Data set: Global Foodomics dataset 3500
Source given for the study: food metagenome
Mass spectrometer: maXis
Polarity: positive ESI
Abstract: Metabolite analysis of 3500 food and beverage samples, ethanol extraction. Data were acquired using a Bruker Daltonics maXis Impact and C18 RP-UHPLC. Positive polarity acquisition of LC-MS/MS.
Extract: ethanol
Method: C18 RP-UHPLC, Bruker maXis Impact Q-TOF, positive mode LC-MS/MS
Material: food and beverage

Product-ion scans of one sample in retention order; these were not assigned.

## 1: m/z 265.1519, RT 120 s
89.0375 4
112.1107 4
117.0319 26
123.0430 17
131.0839 4
134.0347 4
135.0444 4
145.0278 91
146.0319 12
147.0826 4
149.0593 22
150.0613 3
159.0813 4
177.0541 100
178.0552 8

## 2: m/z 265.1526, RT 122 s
117.0333 23
123.0417 8
134.0368 5
135.0396 4
145.0275 100
146.0291 13
149.0595 19
175.0745 3
177.0543 99
178.0562 13

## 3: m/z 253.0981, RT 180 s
136.0764 6
158.0609 5
225.0999 12
235.0860 10
238.0732 26
239.0753 5
253.0987 100

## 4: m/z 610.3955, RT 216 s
430.3318 14
431.3372 5
592.3857 100
593.3881 41
594.3899 6

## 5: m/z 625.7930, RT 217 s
145.0495 4
287.0548 45
288.0596 9
303.0500 4
413.9773 3
455.9865 4
477.9898 7
535.7637 15
536.2619 10
540.0059 11
541.0061 7
542.0103 4
558.0148 4
592.3870 8
593.3918 3
616.7875 34
617.2881 24
617.7910 8
622.0294 60
623.0313 100
624.0334 20

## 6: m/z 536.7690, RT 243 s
85.0273 4
97.0274 3
112.0751 10
115.0379 4
127.0366 4
145.0488 8
414.3374 29
415.3410 9
527.7635 100
528.2658 63
528.7664 19
529.2680 5

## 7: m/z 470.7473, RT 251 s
85.0295 6
91.0378 5
97.0291 5
127.0393 10
140.1057 14
141.1122 3
145.0489 9
162.1270 29
163.0588 3
163.1302 3
166.1195 2
347.0919 3
391.1860 5
391.6863 3
396.3260 4
414.3380 14
415.3419 4
432.3464 59
433.3507 16
452.7375 11
453.2357 8
453.7375 3
461.7412 76
462.2436 35
462.7448 14
463.2493 3
470.7476 100

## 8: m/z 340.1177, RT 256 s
145.0253 5
154.1219 11
177.0546 8
207.0790 15
208.0826 5
222.0667 5
235.0755 17
236.0792 5
247.0756 5
250.0652 7
263.0721 14
264.0750 7
265.0866 45
266.0901 8
278.0539 8
292.0777 5
293.0297 5
293.0812 100
294.0814 19
307.0634 5
308.0662 17
323.0916 99
324.0964 20

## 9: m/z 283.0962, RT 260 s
91.0549 12
93.0687 7
103.0549 4
105.0424 9
117.0717 4
119.0505 18
121.0648 53
122.0681 5
135.0465 7
147.0419 100
148.0458 9
201.0524 6
212.0946 4

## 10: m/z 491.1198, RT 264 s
153.0224 5
255.2154 6
273.2226 9
287.0554 100
288.0583 25
289.0565 5
430.3333 17
431.3416 7
488.3324 4

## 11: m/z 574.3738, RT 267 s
121.1014 4
130.0635 3
159.1128 3
177.0542 3
191.1102 2
253.1969 6
273.2224 4
314.1358 4
326.1750 3
574.3748 100

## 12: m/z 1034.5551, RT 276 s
127.0371 5
133.0498 4
145.0483 7
255.2133 5
273.2225 8
398.3417 4
416.3527 4
1034.5565 100

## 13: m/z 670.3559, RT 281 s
86.0941 6
120.0787 9
129.1034 10
165.0896 6
177.0533 7
187.1512 6
211.1408 7
477.9852 7
622.0285 100
623.0406 11
624.0451 9
627.7947 6
670.3497 26

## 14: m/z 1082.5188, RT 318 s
136.0763 21
159.0925 64
258.1214 28
275.0938 12
286.1561 15
293.1142 19
362.1363 100
363.1365 20
374.1390 28
380.1450 74
381.1486 12
391.1613 66
392.1677 15
460.2198 13
465.2326 11
475.2169 69
476.2208 11
493.2290 35
559.2841 12
576.2668 44
577.2664 23
594.2743 40
595.2796 21
663.2999 60
664.3013 35
665.2977 11
819.4385 15
1075.5583 10

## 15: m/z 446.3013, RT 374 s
114.0659 100
115.0694 6
124.1109 5
137.0567 20
446.2999 35

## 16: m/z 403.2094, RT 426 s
122.0361 6
131.0455 11
137.0579 100
145.0659 6
163.0748 36
164.0787 6
177.0892 13
261.1868 13
343.1882 13
401.2859 28
403.2088 64

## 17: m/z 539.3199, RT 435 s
95.0842 3
242.2847 3
451.3503 6
495.3435 15
496.3505 9
537.3404 18
539.3187 100

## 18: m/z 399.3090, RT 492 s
175.0096 3
231.0749 4
319.1923 3
337.2048 11
338.1990 3
399.3081 100

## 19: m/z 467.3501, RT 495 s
465.3236 2
467.3502 100

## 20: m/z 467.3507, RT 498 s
227.0374 3
301.0652 4
467.3500 100

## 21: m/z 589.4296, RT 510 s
184.0733 3
587.5441 7
589.4301 100

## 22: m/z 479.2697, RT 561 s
479.2741 100
479.3556 45

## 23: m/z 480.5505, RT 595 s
184.0668 4
256.3002 3
480.5520 100

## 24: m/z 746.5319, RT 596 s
117.0895 7
157.1248 4
184.0729 81
185.0735 8
245.2257 6
247.2403 4
263.2343 6
265.2539 9
267.2669 5
306.2797 13
307.2828 6
308.2931 9
313.2712 6
337.2751 10
341.3021 4
389.2535 7
505.3361 7
563.3790 5
575.5073 15
576.5070 8
602.5154 4
603.5366 100
604.5408 40
605.5508 54
606.5562 31
607.5537 4
621.3916 4
679.4650 5

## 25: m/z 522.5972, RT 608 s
520.5813 5
522.5974 100

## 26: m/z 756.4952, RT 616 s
184.0728 100
185.0774 3
756.4924 21

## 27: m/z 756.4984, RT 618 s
184.0726 100
185.0744 4
756.4908 24

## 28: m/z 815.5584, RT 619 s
184.0727 100
185.0774 10
186.1247 4
337.1067 4
389.2488 5
505.3422 3
621.4180 3
815.5586 85

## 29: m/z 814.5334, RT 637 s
184.0733 89
185.0774 4
200.1220 5
341.1894 4
417.2456 4
475.2902 9
533.3326 4
649.4157 5
765.4981 4
792.0388 4
811.6133 4
812.0453 4
814.5320 100

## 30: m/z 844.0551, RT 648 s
184.0724 4
591.3730 7
707.4559 3
765.4941 5
820.5562 3
844.0555 100

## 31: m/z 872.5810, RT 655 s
87.0430 5
200.1221 6
365.1059 3
417.2436 4
533.3285 6
575.5054 4
591.3726 5
592.3687 3
649.4225 5
703.5958 3
704.5941 4
707.4594 6
765.4913 3
823.5452 5
870.1066 6
870.6109 4
872.5776 100

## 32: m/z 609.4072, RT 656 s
282.3152 4
309.3248 4
310.3117 5
389.2488 7
609.4133 100

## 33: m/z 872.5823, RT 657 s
87.0427 4
200.1220 5
341.1921 4
359.2057 3
475.2896 7
533.3318 11
575.5085 6
591.3583 6
601.5087 3
649.4124 7
703.5840 6
707.4650 7
765.4903 5
823.5341 4
870.1028 5
870.6036 5
872.5760 100

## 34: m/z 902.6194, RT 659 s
99.0821 3
117.0902 4
186.1258 3
337.1708 3
389.2538 2
505.3196 3
601.5212 3
602.5232 3
621.4241 5
737.4937 4
900.6352 2
902.6237 100

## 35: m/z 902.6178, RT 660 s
99.0799 4
175.1304 3
186.1203 4
389.2489 3
505.3331 4
575.5103 4
621.4083 3
679.4596 3
680.4686 3
795.5397 5
902.6215 100

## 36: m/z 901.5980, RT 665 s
87.0435 4
99.0798 4
200.1226 5
203.1259 3
417.2455 4
475.2868 7
533.3315 6
575.4954 4
591.3701 6
599.4996 3
649.4142 6
650.4188 4
708.4587 3
765.4940 3
824.5611 2
881.5901 3
899.1245 3
899.6212 3
901.5959 100

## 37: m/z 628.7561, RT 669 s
117.0898 5
121.0622 4
206.1410 4
389.2559 4
554.3661 4
628.7592 100

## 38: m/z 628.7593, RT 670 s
157.1040 4
389.2375 4
409.2627 4
429.7853 3
447.2913 4
467.3040 3
621.4136 4
628.7595 100

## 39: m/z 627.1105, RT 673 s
322.2052 14
389.2512 17
438.2887 20
438.7906 16
447.2907 17
505.3376 22
563.3788 13
621.4232 13
624.0348 100
624.3845 22
625.0374 14
625.3927 18

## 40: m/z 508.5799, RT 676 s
282.2784 4
506.5640 4
508.5832 100

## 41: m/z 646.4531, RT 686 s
186.1275 56
351.7162 51
380.2468 48
447.2917 100
467.3017 81
496.3284 49
505.3459 57
563.3777 58
621.4170 54
632.0834 49

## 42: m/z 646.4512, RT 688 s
264.2618 52
447.2977 56
467.3061 91
467.8110 100
496.3328 85
505.3354 85
621.4194 74
632.0874 64

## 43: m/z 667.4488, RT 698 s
175.1337 4
359.2130 5
452.2888 4
496.3252 5
651.7722 4
667.4485 100

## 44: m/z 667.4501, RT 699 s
380.2525 4
409.2710 3
423.7720 3
438.2985 4
475.2834 4
481.3086 3
510.3363 3
533.3289 4
563.3765 3
621.4100 6
651.4306 4
667.4515 100

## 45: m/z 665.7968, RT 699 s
117.0955 100
365.2305 84
380.2480 83
447.2917 76
467.3205 83
533.3272 92
652.1082 99

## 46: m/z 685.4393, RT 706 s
683.4354 6
685.4357 100

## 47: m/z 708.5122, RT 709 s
439.2036 6
495.2658 66
496.2733 22
497.2765 4
551.3292 88
552.3320 34
553.3380 8
607.3040 3
607.3929 100
608.3981 42
609.4017 8
663.4537 87
664.4581 41
665.4645 9
708.5172 3

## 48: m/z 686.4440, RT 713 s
409.2609 3
417.2456 4
475.2896 4
686.4468 100

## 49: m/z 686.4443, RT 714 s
409.2689 4
417.2520 5
423.2618 5
452.2846 6
481.3049 4
481.8137 4
496.8480 4
649.4125 4
670.7744 6
671.4465 5
683.4449 6
686.4461 100

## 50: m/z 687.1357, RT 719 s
380.2473 4
447.2940 5
496.3275 5
505.3325 3
563.3691 3
621.4199 3
685.3568 4
685.4364 45
687.1346 100

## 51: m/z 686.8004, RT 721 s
117.0893 3
157.1043 4
438.2968 3
447.2906 3
496.3410 4
505.3389 3
525.3546 4
686.7991 100
